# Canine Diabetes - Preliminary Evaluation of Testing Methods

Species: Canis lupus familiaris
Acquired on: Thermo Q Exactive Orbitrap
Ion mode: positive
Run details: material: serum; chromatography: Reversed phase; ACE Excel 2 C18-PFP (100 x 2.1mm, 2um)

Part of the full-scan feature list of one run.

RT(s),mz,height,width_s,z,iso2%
40,720.7072,2.3e5,1,-,-
40,782.6575,2.3e5,2,-,-
40,792.6860,2.1e5,1,-,-
40,780.6626,2.0e5,2,-,-
40,848.6474,1.8e5,1,-,-
40,908.6019,1.8e5,1,-,-
40,850.6453,1.7e5,1,-,-
41,528.7693,1.0e6,2,-,-
41,404.8202,9.5e5,2,-,-
41,526.7722,8.1e5,2,-,-
41,586.7277,7.9e5,2,-,-
41,278.8744,6.7e5,2,-,-
41,530.7664,6.2e5,2,-,-
41,654.7150,5.7e5,2,-,-
41,712.6752,3.6e5,2,-,-
41,714.6711,2.8e5,2,-,-
41,464.7760,2.0e5,2,-,-
41,484.7879,1.7e5,2,-,-
41,584.7306,4.7e5,2,-,-
41,710.6789,1.7e5,2,-,-
41,380.7686,1.4e6,2,-,-
41,452.7502,1.3e6,2,-,-
41,336.8329,1.2e6,2,-,-
41,518.7406,1.2e6,2,-,-
41,448.7561,1.1e6,2,-,-
41,440.7243,1.1e6,2,-,-
41,508.7119,1.0e6,2,-,-
41,442.7213,8.8e5,2,-,-
41,462.7789,8.8e5,2,-,-
41,520.7375,8.0e5,2,-,-
41,578.6960,7.3e5,2,-,-
41,438.7271,5.8e5,2,-,-
41,506.7145,5.7e5,2,-,-
41,636.6542,5.2e5,2,-,-
41,644.6863,5.1e5,2,-,-
41,702.6455,4.4e5,2,1,76
41,328.8011,4.4e5,2,-,-
41,574.7016,4.2e5,2,-,-
41,386.7596,4.0e5,2,-,-
41,466.7270,3.8e5,2,-,-
41,646.6835,3.7e5,2,-,-
41,444.7183,3.6e5,2,-,-
41,694.6127,3.5e5,2,-,-
41,396.7880,3.4e5,2,-,-
41,626.6246,3.1e5,1,-,-
41,270.8429,3.1e5,2,-,-
41,624.6288,2.9e5,1,-,-
41,192.9982,2.8e5,2,-,-
41,580.6921,2.8e5,2,-,-
41,692.6164,2.7e5,2,-,-
41,772.6302,2.7e5,2,-,-
41,642.6888,2.6e5,2,-,-
41,770.6337,2.6e5,2,-,-
41,638.6514,2.5e5,2,-,-
41,632.6606,2.3e5,2,-,-
41,762.6017,2.3e5,2,-,-
41,820.5592,2.2e5,1,-,-
41,760.6063,2.2e5,1,-,-
41,706.6396,2.1e5,2,-,-
41,752.5710,2.0e5,1,-,-
41,754.5668,1.6e5,1,-,-
41,822.5556,1.6e5,1,-,-
41,510.7088,8.4e5,2,-,-
41,576.6988,8.4e5,2,-,-
41,516.7432,7.4e5,2,-,-
41,566.6697,6.0e5,2,-,-
41,568.6671,5.5e5,2,-,-
41,338.7840,5.4e5,2,-,-
41,122.9243,5.4e5,2,-,-
41,588.7250,5.3e5,2,-,-
41,406.7713,4.9e5,2,-,-
41,634.6575,4.5e5,2,-,-
41,454.7471,3.6e5,2,-,-
41,564.6727,3.5e5,1,-,-
41,570.6639,3.5e5,2,-,-
41,512.7054,3.4e5,2,-,-
41,396.7429,3.2e5,2,-,-
41,534.7143,2.5e5,2,-,-
41,464.7301,2.4e5,1,-,-
41,830.5893,2.0e5,1,-,-
41,750.5750,1.7e5,1,-,-
41,648.6802,1.7e5,1,-,-
41,696.6104,1.7e5,1,-,-
41,280.8257,1.1e6,2,-,-
41,290.8543,1.0e6,2,-,-
41,350.8098,7.6e5,2,-,-
41,398.7397,4.8e5,2,-,-
41,164.9089,4.7e5,2,-,-
41,522.7342,2.7e5,2,-,-
41,474.7589,2.7e5,2,-,-
41,592.6730,2.0e5,1,-,-
41,294.8486,2.0e5,1,-,-
41,90.9542,1.9e5,2,-,-
41,166.9061,1.7e5,2,-,-
41,594.6707,1.7e5,1,-,-
42,282.8227,1.1e6,2,-,-
42,292.8513,8.2e5,2,-,-
42,348.8127,8.1e5,2,-,-
42,268.0272,8.0e5,1,-,-
42,408.7683,7.1e5,1,-,-
42,340.7811,6.9e5,2,-,-
42,358.8416,6.1e5,2,-,-
42,255.9772,6.1e5,1,-,-
42,214.0559,5.9e5,1,-,-
42,114.8928,5.9e5,2,-,-
42,226.8615,5.8e5,2,-,-
42,336.0143,5.6e5,1,-,-
42,418.7971,5.1e5,2,-,-
42,416.8001,4.8e5,2,-,-
42,360.8386,4.7e5,2,-,-
42,265.0876,4.5e5,1,-,-
42,202.0681,3.9e5,1,-,-
42,476.7562,3.7e5,2,-,-
42,135.9770,2.7e5,1,-,-
42,352.8071,2.7e5,2,-,-
42,526.6831,2.5e5,1,-,-
42,248.8699,2.5e5,1,-,-
42,468.7246,2.5e5,2,-,-
42,84.9111,2.3e5,2,-,-
42,100.9168,2.3e5,2,-,-
42,205.0919,2.2e5,1,-,-
42,524.6854,2.2e5,1,-,-
42,238.8409,1.9e5,1,-,-
42,544.7431,1.9e5,2,-,-
42,536.7121,1.9e5,1,-,-
42,486.7846,1.8e5,2,-,-
42,602.7014,1.7e5,1,-,-
42,218.0421,1.6e5,1,-,-
42,179.0899,8.0e5,1,-,-
42,355.0565,7.6e5,1,-,-
42,183.1100,3.0e5,1,-,-
42,496.6855,2.4e5,2,-,-
42,458.6957,2.3e5,2,-,-
42,180.0740,2.1e5,1,-,-
42,165.9874,2.1e5,2,-,-
42,138.0523,2.1e5,2,-,-
42,237.9723,2.1e5,1,-,-
42,79.9897,1.7e5,3,-,-
42,500.6798,5.7e5,2,-,-
42,498.6828,5.1e5,2,-,-
42,76.0392,4.4e5,1,-,-
42,209.0898,3.7e5,3,-,-
42,456.6983,3.5e5,2,-,-
42,271.0391,3.3e5,1,-,-
42,558.6384,3.0e5,2,-,-
42,556.6414,3.0e5,2,-,-
42,502.6766,2.8e5,2,-,-
42,185.9595,2.7e5,2,-,-
42,616.5960,2.2e5,1,-,-
42,560.6342,2.2e5,2,-,-
42,514.6563,2.0e5,2,-,-
42,186.0731,1.9e5,1,-,-
42,270.7969,1.2e6,1,-,-
42,490.6511,1.2e6,1,-,-
42,260.8139,1.1e6,1,-,-
42,488.6539,1.1e6,1,-,-
42,376.7309,1.0e6,1,-,-
42,434.6896,9.8e5,1,-,-
42,214.8356,9.2e5,2,-,-
42,428.6980,9.0e5,1,-,-
42,492.6484,7.7e5,1,-,-
42,212.8385,7.6e5,2,-,-
42,318.7723,7.5e5,1,-,-
42,154.8800,7.5e5,2,-,-
42,330.7521,7.0e5,1,-,-
42,332.7495,5.7e5,1,-,-
42,446.6695,5.5e5,1,-,-
42,156.8772,5.5e5,2,-,-
42,390.7076,5.2e5,1,-,-
42,328.7552,4.9e5,1,-,-
42,257.9983,4.1e5,1,-,-
42,386.7137,3.2e5,1,-,-
42,216.8327,3.1e5,1,-,-
42,112.0366,2.8e5,1,-,-
42,378.7278,2.7e5,1,-,-
42,276.7882,2.5e5,1,-,-
42,334.7460,2.3e5,1,-,-
42,315.9570,1.7e5,1,-,-
42,177.0242,1.2e6,2,-,-
42,113.1072,1.2e6,1,-,-
42,176.1153,1.1e6,1,-,-
42,388.7105,6.8e5,1,-,-
42,157.0735,6.3e5,1,-,-
42,227.9435,6.1e5,1,-,-
42,116.0704,6.0e5,2,-,-
42,285.9018,5.6e5,1,-,-
42,109.0759,5.1e5,1,-,-
42,96.0678,5.0e5,1,-,-
42,448.6665,4.7e5,1,-,-
42,171.0163,4.1e5,1,-,-
42,207.9714,3.9e5,1,-,-
42,70.0649,3.7e5,1,-,-
42,343.8603,3.1e5,1,-,-
42,345.8573,2.8e5,1,-,-
42,436.6859,2.8e5,1,-,-
42,82.0520,2.2e5,1,-,-
42,255.0586,2.1e5,1,-,-
42,552.8002,1.8e5,1,-,-
42,74.0233,1.7e5,1,-,-
43,494.8412,1.0e6,1,-,-
43,496.8386,6.4e5,1,-,-
43,492.8445,6.1e5,1,-,-
43,364.9147,5.7e5,1,-,-
43,380.9211,5.0e5,1,-,-
43,184.1081,4.6e5,2,-,-
43,287.8996,4.5e5,1,-,-
43,162.1599,4.4e5,2,-,-
43,221.9879,4.2e5,1,-,-
43,322.9630,4.2e5,1,-,-
43,259.0273,3.9e5,1,-,-
43,328.9974,3.5e5,1,-,-
43,316.9852,3.4e5,1,-,-
43,424.8704,3.2e5,1,-,-
43,482.8287,2.5e5,1,-,-
43,229.9406,2.5e5,1,-,-
43,264.9723,2.3e5,1,-,-
43,422.8741,2.2e5,1,-,-
43,140.1180,2.1e5,1,-,-
43,368.9088,2.0e5,1,-,-
43,337.9039,1.9e5,1,-,-
43,174.1231,1.7e5,1,-,-
43,306.9567,9.0e5,1,-,-
43,225.0337,8.9e5,2,-,-
43,207.0134,7.7e5,2,-,-
43,366.9122,6.3e5,1,-,-
43,308.9534,6.0e5,1,-,-
43,115.0753,4.2e5,3,-,-
43,350.0482,4.1e5,1,-,-
43,172.0574,3.6e5,1,-,-
43,124.8971,3.4e5,1,-,-
43,334.9424,2.2e5,1,-,-
43,88.0393,2.1e5,3,-,-
43,111.0802,1.7e5,1,-,-
43,205.0675,1.1e6,3,-,-
43,150.0756,9.2e5,2,-,-
43,359.0908,5.5e5,1,-,-
43,371.1022,4.2e5,1,-,-
43,128.0177,3.8e5,1,-,-
43,244.0785,3.6e5,2,-,-
43,429.0615,3.6e5,1,-,-
43,316.0545,3.1e5,1,-,-
43,217.0673,2.7e5,3,-,-
43,338.0351,2.6e5,2,-,-
43,408.0064,2.5e5,1,-,-
43,246.0940,1.9e5,2,-,-
43,271.0769,6.8e5,1,-,-
43,337.1080,5.0e5,2,-,-
43,203.3544,2.0e5,2,-,-
43,167.0786,2.0e5,2,-,-
43,101.0708,8.9e5,2,-,-
43,87.0440,3.5e5,3,-,-
43,129.0545,3.2e5,3,-,-
43,225.1203,3.1e5,1,-,-
43,167.0214,2.5e5,3,-,-
43,129.0657,2.2e5,2,-,-
43,84.0441,1.3e6,3,1,-
43,265.0687,1.0e6,2,-,-
43,187.0298,5.6e5,3,-,-
43,342.1382,4.8e5,2,-,-
43,186.0349,4.5e5,2,-,-
43,114.5622,4.4e5,2,-,-
43,349.1210,4.2e5,2,-,-
43,229.1402,3.5e5,1,-,-
43,81.0443,2.8e5,2,-,-
43,168.0652,2.1e5,2,-,-
43,113.0232,2.1e5,2,-,-
43,202.7463,1.9e5,2,-,-
43,131.0469,1.7e5,2,-,-
44,74.0600,1.3e6,3,-,-
44,109.0283,1.2e6,2,-,-
44,206.1237,6.6e5,2,-,-
44,103.0387,4.0e5,2,-,-
44,204.0855,4.0e5,2,-,-
44,205.1284,2.3e5,2,-,-
44,81.0335,2.3e5,2,-,-
44,165.0756,2.0e5,2,-,-
44,169.2873,1.9e5,1,-,-
44,116.0525,1.7e5,2,-,-
44,195.0857,2.8e5,2,-,-
44,170.3235,2.3e5,1,-,-
44,111.0440,2.3e5,2,-,-
44,247.0591,2.2e5,1,-,-
44,99.0439,5.6e5,2,-,-
44,115.0387,3.2e5,2,-,-
44,290.0747,2.9e5,2,-,-
44,183.0856,2.7e5,2,-,-
44,210.0867,2.3e5,2,-,-
44,117.0544,9.4e5,2,-,-
44,199.0999,3.6e5,2,-,-
44,86.0599,2.2e5,3,-,-
44,390.1043,9.6e5,1,-,-
44,174.0188,8.1e5,2,-,-
44,296.0651,4.1e5,2,-,-
44,357.1061,3.3e5,2,-,-
44,229.0486,2.5e5,2,-,-
45,407.0743,2.5e5,1,-,-
45,263.0845,6.0e5,1,-,-
45,266.1102,6.0e5,1,-,-
45,244.1282,5.3e5,2,-,-
45,252.1071,2.6e5,2,-,-
45,218.1494,1.2e6,2,1,-
45,177.1229,5.2e5,1,-,-
45,468.1404,3.9e5,1,1,-
45,334.1038,2.2e5,1,-,-
45,78.0662,1.9e5,2,-,-
45,263.1106,9.7e5,2,1,-
45,205.1542,5.8e5,1,1,-
45,154.1335,4.9e5,2,-,-
45,102.0660,3.2e5,2,-,-
45,376.0835,1.7e5,1,-,-
46,210.9675,4.3e5,2,-,-
46,309.1284,3.8e5,3,-,-
46,240.1311,3.8e5,2,-,-
46,325.0542,1.9e5,2,-,-
46,220.1050,1.1e6,1,1,-
46,170.0420,5.2e5,2,-,-
46,205.0238,4.4e5,2,-,-
46,302.1337,3.3e5,1,-,-
46,255.0273,3.2e5,1,-,-
46,214.0583,1.2e6,2,1,6
46,353.0800,1.1e6,1,1,10
46,252.1335,2.6e5,1,-,-
46,194.9951,2.3e5,2,-,-
46,363.1297,5.3e5,2,1,-
46,331.0968,4.1e5,2,1,-
46,70.0650,2.0e5,1,-,-
46,156.0418,1.0e6,1,-,-
46,305.1132,9.8e5,1,-,-
46,373.1796,5.5e5,2,1,-
46,358.2076,2.7e5,1,-,-
46,186.0734,2.4e5,3,-,-
46,264.0317,1.9e5,1,-,-
47,173.0553,7.7e5,2,1,-
47,315.1629,7.6e5,1,1,-
47,164.1280,6.3e5,1,-,-
47,385.1117,3.4e5,1,-,-
47,351.1974,2.7e5,2,-,-
47,305.2175,2.7e5,1,-,-
47,375.0612,2.4e5,2,-,-
47,341.1478,2.3e5,2,-,-
47,217.1290,2.1e5,1,-,-
47,163.0023,1.7e5,3,-,-
47,177.0994,4.4e5,2,-,-
47,180.0433,3.9e5,2,-,-
47,74.0233,3.8e5,3,-,-
47,90.5257,3.7e5,1,-,-
47,75.0263,2.1e5,2,-,-
47,149.0265,1.1e6,3,-,-
47,113.0709,5.7e5,2,-,-
47,88.0756,3.6e5,8,-,-
47,70.0650,2.9e5,1,-,-
47,281.2062,2.7e5,1,-,-
47,133.0967,2.1e5,2,-,-
47,144.9920,5.0e5,4,-,-
47,75.0440,3.4e5,2,-,-
47,273.1200,3.0e5,1,-,-
47,265.0221,2.3e5,2,-,-
47,115.0364,9.9e5,2,-,-
47,93.0545,8.3e5,2,-,-
47,119.0337,6.7e5,2,-,-
47,177.0067,5.1e5,2,-,-
47,208.0812,4.8e5,2,-,-
47,262.1390,3.0e5,2,-,-
47,172.9559,2.4e5,2,-,-
47,368.0596,2.2e5,1,-,-
47,117.0657,2.0e5,2,-,-
47,91.0389,1.8e5,2,-,-
47,131.9297,1.8e5,2,-,-
47,157.1218,1.7e5,2,-,-
47,365.1043,1.6e5,2,-,-
48,106.0499,4.2e5,3,-,-
48,219.0831,2.9e5,2,-,-
48,102.0913,2.5e5,5,-,-
48,86.0600,1.9e5,3,-,-
48,289.0447,1.9e5,1,-,-
48,163.0707,1.8e5,2,-,-
48,238.9910,5.7e5,2,-,-
48,100.0289,4.2e5,4,-,-
48,148.0961,3.6e5,2,-,-
48,145.0260,3.5e5,1,-,-
48,122.0317,3.1e5,1,-,-
48,160.9641,2.0e5,3,-,-
48,240.9883,1.8e5,2,-,-
48,230.0630,3.4e5,2,-,-
48,149.0341,2.7e5,2,-,-
48,99.0186,2.4e5,2,-,-
48,125.0956,2.1e5,2,-,-
48,197.0068,1.9e5,1,-,-
48,391.0175,1.8e5,2,-,-
48,303.0352,1.8e5,2,-,-
48,131.0561,8.4e5,2,-,-
48,73.0396,4.0e5,1,-,-
48,136.5074,3.3e5,2,-,-
48,248.9466,2.6e5,2,-,-
48,401.0465,1.7e5,1,-,-
48,178.0244,8.2e5,2,-,-
48,243.0032,7.2e5,2,-,-
48,140.0291,6.9e5,2,-,-
48,160.0478,5.6e5,2,-,-
48,119.5156,3.5e5,2,-,-
